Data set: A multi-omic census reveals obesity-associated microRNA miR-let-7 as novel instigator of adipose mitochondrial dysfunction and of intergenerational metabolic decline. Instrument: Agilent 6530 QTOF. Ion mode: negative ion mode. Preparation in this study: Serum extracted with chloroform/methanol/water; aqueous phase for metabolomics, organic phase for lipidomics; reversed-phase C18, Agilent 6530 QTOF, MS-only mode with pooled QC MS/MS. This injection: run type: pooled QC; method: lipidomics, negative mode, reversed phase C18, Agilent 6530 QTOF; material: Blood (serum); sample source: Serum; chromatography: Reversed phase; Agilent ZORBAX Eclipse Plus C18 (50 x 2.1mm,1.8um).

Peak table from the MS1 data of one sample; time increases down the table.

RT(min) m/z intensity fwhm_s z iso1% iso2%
9.97 949.0084 5.7e2 18 - - -
9.97 430.9665 4.7e2 4 - - -
9.98 319.2310 9.0e2 5 - - -
9.98 113.1011 8.3e2 27 - - -
9.98 282.9734 7.4e2 22 - - -
9.98 277.1808 7.0e2 3 - - -
9.98 182.9905 6.8e2 6 - - -
9.98 274.9639 6.6e2 9 - - -
9.98 792.8555 6.1e2 3 - - -
9.98 202.9838 4.8e2 2 - - -
9.98 410.3130 4.8e2 3 - - -
9.98 171.1335 4.5e2 3 - - -
9.98 217.1207 1.3e3 2 - - -
9.98 305.1628 1.2e3 3 - - -
9.98 448.9990 1.1e3 3 - - -
9.98 421.1593 8.6e2 7 - - -
9.98 217.1602 8.2e2 1 - - -
9.98 390.0021 7.7e2 17 - - -
9.98 531.4673 7.4e2 2 - - -
9.98 227.2003 6.1e2 10 - - -
9.98 580.3896 5.7e2 6 - - -
9.98 575.0181 4.5e2 4 - - -
9.98 895.0146 4.2e2 3 - - -
9.98 834.9750 4.1e2 1 - - -
9.98 1080.9577 4.0e2 4 - - -
9.99 297.0790 8.2e2 2 - - -
9.99 383.1782 7.1e2 7 - - -
9.99 233.0282 6.3e2 6 - - -
9.99 401.1394 5.9e2 3 - - -
9.99 780.7358 5.5e2 9 - - -
9.99 656.8888 5.2e2 9 - - -
9.99 170.0085 4.5e2 4 - - -
9.99 269.0872 1.4e3 23 - - -
9.99 283.0354 1.4e3 1 - - -
9.99 160.9753 1.2e3 80 - - -
9.99 341.1102 1.1e3 54 - - -
9.99 593.0180 7.9e2 36 - - -
9.99 430.1533 6.4e2 18 - - -
9.99 381.2276 5.4e2 5 - - -
9.99 504.1323 5.3e2 18 - - -
9.99 620.0182 5.2e2 4 - - -
9.99 467.0001 4.9e2 2 - - -
9.99 627.2199 4.3e2 2 - - -
9.99 363.1360 4.3e2 2 - - -
9.99 309.1736 9.2e2 5 - - -
9.99 560.9852 8.0e2 2 - - -
9.99 364.9775 7.1e2 5 - - -
9.99 241.2162 4.4e2 2 - - -
9.99 800.9785 4.1e2 3 - - -
9.99 776.6157 4.1e2 4 - - -
10.00 202.0304 7.0e2 4 - - -
10.00 580.3938 6.4e2 14 - - -
10.00 687.0058 6.0e2 21 - - -
10.00 769.0042 4.9e2 1 - - -
10.00 770.9912 4.6e2 14 - - -
10.00 96.9658 4.5e2 8 - - -
10.00 859.0181 4.5e2 1 - - -
10.00 102.9312 4.3e2 6 - - -
10.00 285.1837 1.2e3 2 - - -
10.00 203.1042 6.3e2 2 - - -
10.00 469.2069 6.1e2 6 - - -
10.00 212.0961 5.6e2 4 - - -
10.00 786.0058 5.3e2 10 - - -
10.00 303.0010 5.0e2 3 - - -
10.01 560.9916 6.7e2 42 - - -
10.01 865.0263 6.4e2 18 - - -
10.01 764.7445 4.7e2 4 - - -
10.01 142.1493 4.4e2 8 - - -
10.01 636.0173 4.0e2 2 - - -
10.01 353.2065 7.8e2 9 - - -
10.01 1175.7819 7.6e2 2 - - -
10.01 134.0457 7.3e2 25 - - -
10.01 554.0029 4.8e2 16 - - -
10.01 367.3540 4.6e2 5 - - -
10.01 411.0152 4.5e2 2 - - -
10.01 606.9875 3.9e2 4 - - -
10.01 394.9765 3.9e2 3 - - -
10.01 203.0284 9.4e2 18 - - -
10.01 401.1340 7.1e2 13 - - -
10.01 657.0128 5.7e2 15 - - -
10.02 581.0295 7.1e2 16 - - -
10.02 396.9852 6.7e2 35 - - -
10.02 908.9897 5.9e2 8 - - -
10.02 483.1442 5.4e2 12 - - -
10.02 375.9907 5.1e2 9 - - -
10.04 121.0310 1.2e3 31 - - -
10.04 277.1849 9.8e2 37 - - -
10.04 389.0248 8.0e2 9 - - -
10.04 961.0351 5.4e2 10 - - -
10.04 855.0000 5.2e2 10 - - -
10.04 704.0063 4.9e2 28 - - -
10.04 538.0209 4.4e2 16 - - -
10.04 689.0018 4.0e2 3 - - -
10.06 454.1189 8.4e2 22 - - -
10.06 813.0039 6.5e2 23 - - -
10.06 814.9853 5.8e2 16 - - -
10.06 792.8495 4.3e2 3 - - -
10.06 874.9997 4.1e2 9 - - -
10.07 366.9977 7.9e2 13 - - -
10.07 423.1282 6.5e2 6 - - -
